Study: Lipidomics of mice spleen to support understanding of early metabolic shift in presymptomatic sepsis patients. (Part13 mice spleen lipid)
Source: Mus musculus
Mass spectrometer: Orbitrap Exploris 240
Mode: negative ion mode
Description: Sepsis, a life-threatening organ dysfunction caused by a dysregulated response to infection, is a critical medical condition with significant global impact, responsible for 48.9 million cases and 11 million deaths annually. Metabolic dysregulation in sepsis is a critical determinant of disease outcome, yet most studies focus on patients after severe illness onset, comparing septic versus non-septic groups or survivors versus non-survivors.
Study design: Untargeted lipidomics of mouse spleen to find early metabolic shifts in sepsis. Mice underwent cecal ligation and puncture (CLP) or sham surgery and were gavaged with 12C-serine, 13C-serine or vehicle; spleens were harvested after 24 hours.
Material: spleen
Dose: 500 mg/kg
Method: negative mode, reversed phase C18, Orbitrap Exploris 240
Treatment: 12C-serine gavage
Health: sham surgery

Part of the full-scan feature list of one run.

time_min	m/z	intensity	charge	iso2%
10.86	894.538	1.2e5	1	-
10.88	866.627	1.9e5	1	-
10.89	832.567	1.8e5	1	18
10.91	988.046	1.3e5	1	62
10.91	977.152	1.2e5	1	77
10.92	996.077	1.4e5	-	-
10.93	743.139	2.4e5	1	50
10.93	878.514	1.0e5	1	-
10.94	810.527	3.8e5	1	13
10.94	940.484	1.3e5	1	21
10.94	1131.132	1.1e5	1	-
10.96	872.497	2.2e5	1	15
10.98	235.926	8.0e5	-	-
10.98	856.606	7.0e5	1	15
10.98	239.949	6.9e5	-	-
10.98	225.897	5.3e5	-	-
10.98	221.025	5.2e5	1	-
10.98	352.853	3.5e5	-	-
10.98	231.917	3.2e5	-	-
10.98	241.946	2.5e5	-	-
10.98	231.931	2.3e5	-	-
10.98	229.874	2.2e5	-	-
10.98	205.988	2.1e5	-	-
10.98	313.968	2.1e5	-	-
10.98	227.894	1.9e5	-	-
10.98	998.075	1.7e5	1	-
10.98	307.936	1.6e5	-	-
10.98	420.841	1.2e5	-	-
10.98	239.903	1.1e5	-	-
10.98	283.856	1.1e5	-	-
10.98	997.078	1.1e5	-	-
11.00	493.242	3.9e5	-	-
11.00	299.002	3.2e5	1	-
11.00	881.504	1.3e5	-	-
11.00	769.558	1.1e5	-	-
11.01	953.121	2.1e5	1	69
11.01	512.166	1.7e5	-	-
11.01	1133.132	1.0e5	1	37
11.02	886.518	1.5e5	1	-
11.02	716.328	1.1e5	1	58
11.03	818.531	4.6e5	1	15
11.03	1071.167	3.0e5	1	93
11.03	880.501	2.9e5	-	-
11.03	494.106	2.3e5	1	-
11.03	308.908	1.4e5	-	-
11.03	494.245	1.1e5	-	-
11.04	210.950	7.0e5	-	-
11.04	502.138	3.4e5	1	69
11.04	842.528	2.4e5	1	-
11.04	948.488	1.7e5	1	-
11.04	223.839	1.1e5	-	-
11.05	904.502	1.6e5	1	-
11.05	808.502	1.0e5	-	-
11.07	221.842	5.7e5	-	-
11.07	492.109	2.6e5	-	-
11.07	252.997	1.1e5	-	-
11.07	972.490	1.0e5	1	-
11.08	263.889	1.9e5	-	-
11.09	219.845	8.7e5	-	-
11.10	261.892	2.7e5	-	-
11.10	988.540	1.0e5	1	-
11.11	271.921	1.5e5	-	-
11.13	858.581	2.9e5	1	16
11.14	920.554	1.6e5	-	-
11.14	1140.155	1.5e5	1	-
11.14	780.564	1.3e5	1	39
11.16	1025.161	6.2e5	1	86
11.16	664.308	1.8e5	1	-
11.19	1139.153	1.4e5	-	-
11.20	1028.160	3.3e5	1	33
11.20	1198.029	1.2e5	1	62
11.23	868.606	1.2e5	1	-
11.29	776.558	7.0e5	1	-
11.29	207.837	5.8e5	-	-
11.29	209.834	2.0e5	-	-
11.29	882.622	1.9e5	-	-
11.29	352.853	1.5e5	-	-
11.31	1072.169	1.0e5	-	-
11.38	674.513	1.3e5	1	-
11.41	949.157	1.1e5	1	83
11.42	996.077	5.6e5	1	86
11.42	1006.105	1.2e5	1	78
11.43	986.048	7.7e5	1	-
11.43	977.152	5.8e5	1	66
11.43	743.138	5.7e5	1	51
11.43	1010.128	1.2e5	1	103
11.44	978.017	2.3e5	1	70
11.44	976.019	1.4e5	1	-
11.51	816.612	1.7e5	-	-
11.53	754.566	1.1e5	-	-
11.56	840.612	3.9e5	-	-
11.57	752.559	7.4e5	1	-
11.59	841.615	2.0e5	1	9
11.72	768.515	1.0e5	1	-
11.78	792.554	5.2e5	1	16
11.78	836.543	1.2e5	1	-
11.79	778.575	3.7e5	1	-
11.82	1028.160	2.3e5	1	-
11.90	883.625	2.0e5	1	-
11.91	257.819	2.4e5	-	-
11.94	882.622	3.8e5	-	-
11.95	886.518	1.8e5	1	16
11.96	255.822	2.5e5	-	-
11.96	948.489	2.1e5	1	18
11.96	808.502	1.2e5	1	-
11.97	818.531	5.5e5	1	17
11.97	880.501	3.4e5	1	20
12.01	221.889	1.6e5	-	-
12.05	803.628	7.0e5	1	14
12.07	702.544	3.2e5	-	-
12.07	829.643	2.3e5	1	-
12.08	239.949	8.2e5	-	-
12.08	225.897	7.6e5	-	-
12.08	215.868	7.2e5	-	-
12.08	352.853	5.9e5	-	-
12.08	229.920	4.6e5	-	-
12.08	217.866	4.6e5	-	-
12.08	1102.087	3.4e5	1	43
12.08	231.932	3.2e5	-	-
12.08	241.946	3.1e5	-	-
12.08	1100.088	2.9e5	1	-
12.08	205.988	2.9e5	-	-
12.08	227.894	2.6e5	-	-
12.08	1110.120	2.2e5	1	85
12.08	303.939	1.8e5	-	-
12.08	307.936	1.5e5	-	-
12.08	420.841	1.5e5	-	-
12.08	361.889	1.3e5	-	-
12.08	212.911	1.2e5	-	-
12.08	365.884	1.2e5	-	-
12.08	482.811	1.0e5	-	-
12.09	726.544	2.1e5	1	-
12.09	1137.066	1.2e5	-	-
12.10	1028.192	2.7e5	1	78
12.10	965.194	2.2e5	1	-
12.10	1127.169	1.8e5	1	95
12.10	299.866	1.2e5	-	-
12.10	1139.064	1.2e5	1	57
12.10	968.191	1.0e5	-	-
12.11	1079.187	3.9e5	1	92
12.11	1003.170	2.1e5	1	45
12.11	1001.171	1.7e5	-	-
12.11	893.155	1.7e5	1	71
12.12	1011.200	6.5e5	1	89
12.12	780.554	2.0e5	1	17
12.13	967.193	1.7e5	-	-
12.13	703.547	1.3e5	1	-
12.14	1138.063	1.7e5	-	-
12.14	1002.172	1.5e5	-	-
12.14	1092.058	1.4e5	1	70
12.16	1136.065	1.2e5	-	-
12.17	874.578	2.1e5	1	-
12.21	1026.162	4.2e5	1	62
12.24	1025.161	4.6e5	-	-
12.24	1029.158	1.6e5	-	-
12.26	1198.028	1.1e5	1	57
12.27	305.936	1.0e5	-	-
12.31	352.853	1.5e5	-	-
12.37	352.853	1.5e5	-	-
12.37	219.892	1.4e5	-	-
12.37	225.798	1.1e5	-	-
12.50	341.049	2.7e5	-	-
12.51	204.974	1.3e5	-	-
12.51	502.859	1.2e5	-	-
12.52	1038.093	3.2e5	-	-
12.52	923.646	3.1e5	1	14
12.53	726.544	4.3e5	1	18
12.53	1050.121	2.8e5	1	-
12.53	985.616	1.5e5	-	-
12.53	991.633	9.9e4	-	-
12.54	845.630	1.1e5	1	42
12.54	1053.604	1.1e5	-	-
12.55	1057.155	5.7e5	1	-
12.55	900.594	1.5e5	-	-
12.55	1007.235	1.2e5	-	-
12.57	752.559	8.1e5	1	14
12.57	1034.098	2.8e5	1	-
12.57	1039.093	1.9e5	1	34
12.57	1008.236	1.3e5	1	-
12.57	1139.152	1.2e5	1	-
12.57	1068.201	1.1e5	-	-
12.57	820.546	1.0e5	1	-
12.58	1036.096	4.7e5	1	-
12.58	1025.161	3.1e5	1	87
12.58	1141.146	1.5e5	1	62
12.58	1096.107	1.0e5	1	63
12.59	1048.123	8.6e5	1	-
12.61	1064.187	4.2e5	1	73
12.61	352.853	2.2e5	-	-
12.61	1059.156	1.7e5	-	-
12.63	829.643	1.5e5	1	20
12.64	1052.172	1.1e5	1	-
12.68	288.936	2.3e5	-	-
12.71	778.574	2.2e5	1	-
12.72	1062.066	1.2e5	1	60
12.72	1060.064	9.9e4	1	-
12.75	1007.166	1.3e5	-	-
12.76	1083.171	5.5e5	1	28
12.76	1090.060	3.0e5	-	-
12.77	1100.088	6.5e5	1	109
12.77	1092.057	4.9e5	1	60
12.77	1091.060	3.3e5	-	-
12.78	1003.170	8.1e5	1	44
12.78	304.914	7.0e5	-	-
12.78	1028.191	5.0e5	1	85
12.80	1001.171	6.8e5	1	-
12.80	1096.052	1.1e5	-	-
12.81	893.155	2.0e5	1	-
12.82	1024.178	1.1e5	-	-
12.83	1031.189	2.5e5	1	-
12.83	924.527	2.0e5	1	17
12.84	862.557	3.4e5	1	15
12.84	992.515	1.4e5	-	-
12.84	570.846	1.3e5	-	-
12.84	930.544	1.1e5	-	-
12.85	205.840	5.4e5	-	-
12.89	434.872	1.2e5	-	-
12.93	600.512	1.1e5	1	49
12.95	610.541	3.1e5	1	-
13.01	882.621	1.2e5	1	-
13.02	220.814	1.0e5	-	-
13.03	908.638	1.7e5	1	-
13.03	218.817	1.2e5	-	-
13.05	1007.166	1.1e5	1	-
13.06	1092.058	5.9e5	1	67
13.06	1090.060	4.3e5	1	-
13.06	1110.117	3.8e5	1	98
13.06	728.559	1.7e5	1	-
13.06	1056.092	1.3e5	1	67
13.06	1055.091	1.0e5	-	-
13.07	1001.171	8.5e5	1	96
13.07	1150.023	1.3e5	-	-
13.07	1037.197	1.1e5	1	72
13.07	1138.066	1.0e5	1	52
13.08	718.538	2.3e5	1	19
13.08	1152.020	2.2e5	1	64
13.08	1160.052	1.9e5	1	104
13.08	1088.157	1.7e5	-	-
13.08	1065.135	1.7e5	1	35
13.08	804.106	1.5e5	-	-
13.08	1151.021	1.5e5	-	-
13.08	1090.154	1.5e5	-	-
13.08	1024.178	1.2e5	-	-
13.09	297.869	1.6e5	-	-
13.09	248.960	1.1e5	-	-
13.09	421.226	1.1e5	-	-
13.10	616.224	1.1e5	1	73
13.10	764.559	1.0e5	1	-
13.12	752.340	1.5e5	1	104
13.13	1232.198	1.7e5	1	43
13.13	1178.196	1.6e5	1	-
13.13	418.071	1.1e5	-	-
13.13	1155.186	1.1e5	-	-
13.13	1151.189	1.1e5	-	-
13.14	1117.207	3.3e5	1	-
13.14	928.079	1.7e5	-	-
13.14	937.111	1.5e5	-	-
13.14	938.109	1.4e5	1	-
13.14	607.328	1.4e5	-	-
13.14	917.185	1.4e5	-	-
13.16	595.121	5.2e5	1	-
13.16	683.171	2.2e5	-	-
13.16	377.273	1.3e5	-	-
13.17	776.559	5.8e5	1	21
13.17	339.200	3.1e5	-	-
13.17	372.901	2.3e5	-	-
13.18	1238.141	4.6e5	1	-
13.18	1202.131	4.1e5	-	-
13.18	753.562	3.1e5	-	-
13.18	1241.142	3.0e5	-	-
13.18	1226.146	2.6e5	-	-
13.18	1211.157	2.1e5	-	-
13.18	1219.216	2.1e5	-	-
13.19	1193.156	8.6e5	1	24
13.19	1203.130	5.5e5	1	73
13.19	203.074	5.5e5	-	-
13.19	1211.263	3.9e5	1	81
13.19	858.622	3.8e5	1	-
13.19	868.645	3.3e5	-	-
13.19	227.496	3.1e5	-	-
13.19	1133.253	2.9e5	-	-
13.19	982.116	2.6e5	-	-
13.20	935.114	5.3e5	-	-
13.20	1215.107	5.1e5	1	90
13.20	953.123	4.7e5	1	-
13.20	874.512	4.4e5	1	-
13.20	1154.186	3.9e5	-	-
13.20	880.529	3.8e5	-	-
13.20	227.492	3.3e5	-	-
13.20	201.071	3.1e5	-	-
13.20	1145.159	2.8e5	-	-
13.20	1248.170	2.7e5	-	-
13.20	884.637	2.5e5	-	-
13.21	752.559	6.2e5	-	-
13.21	1240.139	4.8e5	-	-
13.21	636.556	4.0e5	-	-
13.21	1220.104	3.7e5	-	-
13.21	298.047	3.2e5	-	-
13.21	790.596	3.1e5	-	-
13.21	885.639	3.1e5	-	-
13.21	802.512	2.8e5	-	-
13.22	1061.138	5.1e5	1	-
13.22	1065.135	2.8e5	-	-
13.22	1087.218	2.3e5	-	-
13.23	1213.155	3.2e5	-	-
13.23	1010.129	2.3e5	1	-
13.23	894.658	1.5e5	-	-
13.23	1104.085	1.3e5	-	-
13.23	1185.732	1.2e5	-	-
13.25	991.204	3.4e5	1	73
13.25	1002.100	2.2e5	1	-
13.25	1449.843	1.6e5	1	-
13.25	1001.103	1.6e5	-	-
13.26	1381.855	5.0e5	1	36
13.26	764.559	3.4e5	-	-
13.26	652.544	2.0e5	-	-
13.26	679.563	1.4e5	-	-
13.27	1085.127	8.0e5	-	-
13.27	843.660	5.8e5	1	-
13.27	662.572	4.0e5	1	-
13.27	1212.157	2.1e5	-	-
13.27	1355.841	1.9e5	1	-
13.27	492.361	1.0e5	-	-
13.28	846.562	2.4e5	1	-
13.28	492.109	1.7e5	-	-
13.28	593.122	1.6e5	1	-
13.28	911.650	1.6e5	-	-
13.28	1171.085	1.4e5	-	-
13.29	1161.218	5.7e5	1	104
13.29	817.644	5.2e5	1	-
13.29	820.585	4.7e5	1	-
13.29	794.570	4.3e5	1	-
13.29	1290.172	4.2e5	-	-
13.29	493.242	3.8e5	1	-
13.29	1163.053	1.5e5	-	-
13.29	504.135	1.3e5	-	-
13.30	857.674	5.1e5	1	21
13.30	210.950	2.3e5	-	-
13.30	299.002	2.2e5	-	-
13.30	951.160	2.2e5	1	-
13.30	1221.185	2.0e5	1	94
13.30	703.450	1.1e5	-	-
13.31	1030.185	8.2e5	1	45
13.31	770.570	7.3e5	1	15
13.31	842.628	7.2e5	1	40
13.31	971.190	5.3e5	-	-
13.31	920.643	4.5e5	1	-
13.31	804.591	4.3e5	1	20
13.31	869.647	3.4e5	1	-
13.31	880.142	2.6e5	-	-
13.31	341.049	1.9e5	-	-
13.31	949.163	1.7e5	-	-
13.31	231.917	1.3e5	-	-
13.31	618.221	1.1e5	-	-
13.31	925.661	1.1e5	-	-
13.32	1292.168	3.4e5	-	-
13.32	502.138	2.4e5	-	-
13.32	950.164	2.2e5	-	-
13.32	494.106	1.7e5	-	-
13.32	1041.203	1.6e5	-	-
13.32	512.166	1.3e5	-	-
13.32	838.557	1.3e5	-	-
13.32	608.192	1.1e5	-	-
13.33	219.845	3.7e5	-	-
13.33	221.025	2.7e5	-	-
13.33	263.889	1.4e5	-	-
13.34	688.588	3.9e5	1	-
13.34	261.892	2.1e5	-	-
13.34	205.840	2.1e5	-	-
13.34	678.558	2.0e5	-	-
13.34	705.578	1.7e5	-	-
13.34	255.822	1.5e5	-	-
13.34	219.892	1.3e5	-	-
13.34	1159.165	1.3e5	-	-
13.34	257.819	1.0e5	-	-
13.35	749.381	1.6e5	-	-
13.35	747.385	1.6e5	-	-
13.35	616.224	1.5e5	-	-
13.35	215.868	1.5e5	-	-
13.35	626.252	1.0e5	-	-
13.37	1289.170	3.9e5	-	-
13.38	1291.169	5.4e5	-	-
13.38	609.557	3.7e5	-	-
13.38	221.843	2.8e5	-	-
13.38	1240.169	2.6e5	1	-
13.38	440.888	2.2e5	-	-
13.38	1239.167	1.8e5	-	-
13.38	607.328	1.7e5	-	-
13.38	1250.105	1.6e5	1	-
13.38	1033.155	1.5e5	-	-
13.38	232.915	1.4e5	-	-
13.38	757.413	1.2e5	-	-
13.38	346.017	1.1e5	-	-
13.39	935.112	7.1e5	-	-
13.39	937.110	7.0e5	1	27
13.39	1161.217	4.7e5	1	-
13.39	1097.161	3.6e5	1	-
13.39	207.837	2.2e5	-	-
13.39	1236.152	1.7e5	1	-
13.39	229.921	1.6e5	-	-
